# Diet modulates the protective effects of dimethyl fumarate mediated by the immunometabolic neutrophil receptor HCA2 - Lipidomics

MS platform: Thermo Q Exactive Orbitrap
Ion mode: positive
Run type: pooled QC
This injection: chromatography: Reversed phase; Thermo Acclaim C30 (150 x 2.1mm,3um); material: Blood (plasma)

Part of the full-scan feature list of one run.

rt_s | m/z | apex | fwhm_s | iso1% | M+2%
745 | 1594.856 | 2.6e5 | 17 | - | -
748 | 1624.225 | 1.0e7 | 16 | 101 | 54
748 | 1564.167 | 4.2e6 | 17 | 112 | 55
748 | 1650.239 | 3.5e6 | 17 | 93 | 56
748 | 1634.212 | 3.1e6 | 13 | 101 | 56
748 | 1672.223 | 2.5e6 | 13 | 90 | 52
748 | 1608.233 | 1.6e6 | 13 | 123 | 58
748 | 1609.131 | 1.4e6 | 20 | 46 | -
748 | 1630.213 | 1.2e6 | 13 | 121 | 56
748 | 2294.510 | 1.1e6 | 13 | 114 | 57
748 | 1197.981 | 1.0e6 | 19 | 94 | 39
748 | 1253.913 | 1.0e6 | 13 | - | -
748 | 1526.862 | 9.8e5 | 17 | 104 | -
748 | 1180.733 | 9.2e5 | 13 | 167 | -
748 | 774.931 | 8.9e5 | 17 | 73 | -
748 | 1621.191 | 8.6e5 | 26 | - | -
748 | 871.668 | 8.5e5 | 20 | - | -
748 | 1660.230 | 8.5e5 | 14 | 77 | -
748 | 1234.407 | 8.2e5 | 13 | 164 | -
748 | 1575.544 | 7.9e5 | 13 | 167 | -
748 | 890.662 | 5.1e5 | 25 | - | -
748 | 829.100 | 5.0e5 | 13 | - | -
748 | 870.669 | 4.0e5 | 13 | - | -
748 | 832.622 | 3.4e5 | 17 | - | -
748 | 1577.554 | 3.1e5 | 13 | - | -
752 | 902.586 | 1.1e7 | 17 | 50 | 15
752 | 1646.207 | 8.3e6 | 16 | 96 | 57
752 | 766.611 | 6.7e6 | 26 | 54 | 11
752 | 850.572 | 2.9e6 | 19 | 52 | -
752 | 1240.904 | 2.7e6 | 13 | 37 | -
752 | 1187.962 | 2.6e6 | 13 | 93 | 31
752 | 835.098 | 1.9e6 | 13 | - | -
752 | 1241.407 | 1.8e6 | 13 | - | -
752 | 383.315 | 1.3e6 | 13 | - | -
752 | 970.573 | 1.2e6 | 19 | - | -
752 | 621.449 | 1.2e6 | 17 | - | -
752 | 929.603 | 8.5e5 | 29 | - | -
752 | 1418.089 | 7.7e5 | 16 | - | -
752 | 1228.907 | 7.6e5 | 16 | 82 | -
752 | 628.551 | 7.2e5 | 19 | - | -
755 | 848.651 | 9.3e6 | 20 | 56 | 14
755 | 870.635 | 1.5e6 | 16 | 44 | -
755 | 439.378 | 9.7e5 | 13 | - | -
758 | 862.630 | 9.4e6 | 20 | 47 | -
758 | 1596.188 | 1.7e6 | 32 | - | -
758 | 884.615 | 1.5e6 | 12 | - | -
761 | 1478.870 | 1.2e7 | 13 | 89 | 39
761 | 781.621 | 6.8e6 | 13 | 48 | -
761 | 794.602 | 6.2e6 | 13 | - | -
761 | 852.570 | 3.1e6 | 9 | - | -
761 | 804.627 | 2.6e6 | 23 | 51 | -
761 | 886.628 | 7.6e5 | 31 | - | -
764 | 575.503 | 1.2e7 | 14 | 33 | -
764 | 610.541 | 9.9e6 | 14 | 47 | -
764 | 1572.191 | 8.3e6 | 17 | 80 | 62
764 | 820.620 | 5.7e6 | 16 | 46 | -
764 | 1622.207 | 2.9e6 | 23 | - | -
764 | 1191.894 | 2.5e6 | 19 | - | -
764 | 716.596 | 2.1e6 | 16 | - | -
764 | 1546.180 | 1.5e6 | 20 | - | -
764 | 1216.907 | 1.4e6 | 10 | - | -
764 | 780.590 | 1.2e6 | 29 | - | -
768 | 728.560 | 7.9e6 | 17 | 43 | -
768 | 1516.167 | 5.4e6 | 14 | 77 | 38
768 | 1560.229 | 4.6e6 | 14 | 89 | -
768 | 641.512 | 2.8e6 | 19 | 49 | -
768 | 1585.701 | 2.5e6 | 17 | 98 | -
768 | 1627.241 | 2.4e6 | 23 | 50 | -
768 | 1584.214 | 2.4e6 | 17 | 142 | 105
768 | 1582.205 | 2.0e6 | 19 | 73 | -
768 | 1217.916 | 2.0e6 | 33 | 39 | -
768 | 960.706 | 1.4e6 | 17 | - | -
768 | 751.526 | 1.2e6 | 39 | - | -
768 | 828.577 | 1.2e6 | 30 | - | -
768 | 337.273 | 1.0e6 | 14 | - | -
768 | 1620.201 | 9.9e5 | 23 | - | -
771 | 754.574 | 1.3e7 | 17 | 48 | -
771 | 1429.120 | 8.8e6 | 19 | 88 | 40
771 | 1542.182 | 8.7e6 | 14 | 93 | 43
771 | 850.631 | 7.4e6 | 17 | 55 | 16
771 | 2385.815 | 7.3e6 | 13 | 194 | -
771 | 2386.319 | 6.9e6 | 13 | 204 | -
771 | 1992.010 | 5.8e6 | 13 | 231 | -
771 | 1587.215 | 5.1e6 | 17 | 138 | -
771 | 613.556 | 4.4e6 | 14 | 40 | -
771 | 1981.013 | 3.2e6 | 14 | 125 | -
771 | 2363.825 | 2.5e6 | 10 | 110 | -
771 | 1979.502 | 2.2e6 | 10 | - | -
771 | 2376.834 | 2.2e6 | 10 | - | -
771 | 619.530 | 2.1e6 | 14 | - | -
771 | 966.696 | 1.8e6 | 13 | - | -
771 | 1597.195 | 1.4e6 | 32 | - | -
771 | 1207.420 | 1.4e6 | 13 | - | -
771 | 789.203 | 1.3e6 | 17 | - | -
771 | 2022.490 | 1.3e6 | 23 | - | -
771 | 2412.837 | 1.1e6 | 13 | - | -
771 | 1975.487 | 1.1e6 | 13 | - | -
771 | 1584.708 | 1.0e6 | 14 | - | -
771 | 2034.501 | 1.0e6 | 16 | 124 | -
771 | 2001.013 | 9.4e5 | 16 | - | -
771 | 1595.700 | 8.0e5 | 17 | - | -
771 | 1548.176 | 6.8e5 | 20 | - | -
771 | 1581.694 | 6.2e5 | 17 | - | -
775 | 788.498 | 3.9e6 | 23 | - | -
775 | 1615.712 | 3.5e6 | 16 | - | -
775 | 788.757 | 3.0e6 | 16 | 38 | -
775 | 2398.342 | 2.7e6 | 13 | 111 | 74
775 | 2397.839 | 2.4e6 | 16 | - | -
775 | 2399.848 | 2.3e6 | 13 | - | -
775 | 2389.836 | 1.6e6 | 13 | - | -
775 | 2026.002 | 1.6e6 | 13 | 249 | -
775 | 1614.245 | 1.5e6 | 27 | - | -
775 | 788.456 | 1.5e6 | 23 | - | -
775 | 811.746 | 1.4e6 | 16 | - | -
775 | 1606.207 | 1.3e6 | 27 | 81 | -
775 | 1568.187 | 9.3e5 | 27 | - | -
775 | 629.551 | 8.0e5 | 13 | - | -
775 | 874.671 | 7.2e5 | 20 | - | -
778 | 1204.403 | 1.3e7 | 23 | 138 | -
778 | 826.631 | 1.0e7 | 27 | 54 | 16
778 | 1215.931 | 5.3e6 | 16 | 130 | -
778 | 1193.412 | 4.5e6 | 20 | 155 | -
778 | 1609.735 | 4.0e6 | 16 | 192 | -
778 | 799.607 | 3.2e6 | 23 | 90 | -
778 | 1632.202 | 2.9e6 | 19 | 169 | -
778 | 2038.026 | 2.9e6 | 13 | 71 | -
778 | 770.570 | 2.4e6 | 13 | - | -
778 | 2038.525 | 2.3e6 | 13 | 73 | -
778 | 990.704 | 2.3e6 | 13 | - | -
778 | 2003.531 | 2.2e6 | 13 | 197 | -
778 | 2409.865 | 2.1e6 | 13 | - | -
778 | 1641.196 | 1.7e6 | 23 | 75 | -
778 | 1621.766 | 1.5e6 | 12 | - | -
778 | 1643.728 | 1.4e6 | 12 | 161 | -
778 | 1227.960 | 1.3e6 | 12 | - | -
778 | 2420.819 | 1.2e6 | 16 | - | -
778 | 2455.804 | 1.0e6 | 19 | - | -
778 | 1623.751 | 9.4e5 | 12 | - | -
780 | 1621.262 | 1.1e7 | 16 | 115 | 56
780 | 1666.194 | 6.2e6 | 16 | 114 | 66
780 | 826.571 | 4.6e6 | 33 | 41 | -
780 | 811.100 | 3.4e6 | 27 | 19 | -
780 | 1238.399 | 3.1e6 | 23 | 156 | -
780 | 742.610 | 1.7e6 | 36 | 66 | -
780 | 1666.695 | 1.6e6 | 19 | 93 | -
780 | 1249.926 | 1.5e6 | 16 | - | -
780 | 1689.247 | 1.4e6 | 16 | 123 | -
780 | 1284.420 | 1.3e6 | 13 | 85 | -
780 | 1735.187 | 1.2e6 | 13 | - | -
780 | 1679.216 | 1.0e6 | 13 | - | -
780 | 1247.395 | 8.6e5 | 16 | - | -
780 | 1273.895 | 7.8e5 | 19 | - | -
784 | 864.648 | 9.9e6 | 23 | 58 | 19
784 | 901.638 | 1.8e6 | 20 | 71 | -
784 | 1272.390 | 1.2e6 | 23 | 160 | -
784 | 892.602 | 1.2e6 | 25 | 64 | -
784 | 847.665 | 1.1e6 | 36 | - | -
784 | 734.606 | 8.1e5 | 20 | 45 | -
784 | 810.535 | 6.8e5 | 13 | - | -
787 | 946.573 | 2.6e6 | 20 | 49 | -
787 | 895.576 | 2.5e6 | 25 | 48 | -
787 | 1479.136 | 1.6e6 | 13 | 110 | 60
787 | 1014.562 | 1.3e6 | 25 | 52 | -
787 | 886.628 | 1.2e6 | 20 | 60 | -
787 | 868.556 | 1.2e6 | 20 | - | -
787 | 984.706 | 1.0e6 | 10 | - | -
787 | 1251.905 | 6.7e5 | 36 | - | -
787 | 1082.547 | 6.7e5 | 24 | - | -
787 | 822.598 | 4.4e5 | 22 | - | -
787 | 936.544 | 3.5e5 | 19 | - | -
791 | 804.631 | 2.2e6 | 20 | 55 | -
791 | 686.574 | 1.7e6 | 13 | - | -
791 | 764.641 | 1.5e6 | 13 | - | -
791 | 1592.246 | 1.4e6 | 13 | 100 | 47
791 | 1595.250 | 1.4e6 | 11 | - | -
791 | 1650.228 | 1.3e6 | 23 | - | -
791 | 1482.906 | 1.3e6 | 16 | 96 | 105
791 | 782.653 | 1.2e6 | 11 | - | -
791 | 1499.931 | 8.7e5 | 13 | 90 | 100
791 | 929.732 | 8.5e5 | 13 | - | -
791 | 1189.791 | 7.5e5 | 11 | 77 | -
791 | 1504.885 | 7.1e5 | 16 | 89 | 85
791 | 1455.134 | 7.0e5 | 13 | 74 | -
791 | 1649.214 | 6.9e5 | 20 | - | -
791 | 1229.440 | 6.2e5 | 11 | - | -
791 | 1506.157 | 5.9e5 | 13 | - | -
791 | 663.574 | 4.6e5 | 23 | - | -
791 | 1674.238 | 4.5e5 | 13 | - | -
791 | 1150.535 | 4.3e5 | 13 | - | -
791 | 1230.422 | 4.0e5 | 20 | - | -
791 | 1676.245 | 3.1e5 | 16 | - | -
794 | 822.636 | 1.0e7 | 19 | 51 | -
794 | 730.575 | 7.3e6 | 16 | 48 | 10
794 | 589.556 | 2.7e6 | 16 | 42 | -
794 | 691.529 | 1.9e6 | 19 | 52 | -
794 | 752.557 | 1.4e6 | 16 | 53 | -
794 | 1628.259 | 1.4e6 | 16 | 75 | 29
794 | 848.613 | 8.2e5 | 23 | 73 | -
794 | 823.604 | 7.7e5 | 19 | 80 | -
794 | 1167.812 | 7.1e5 | 13 | - | -
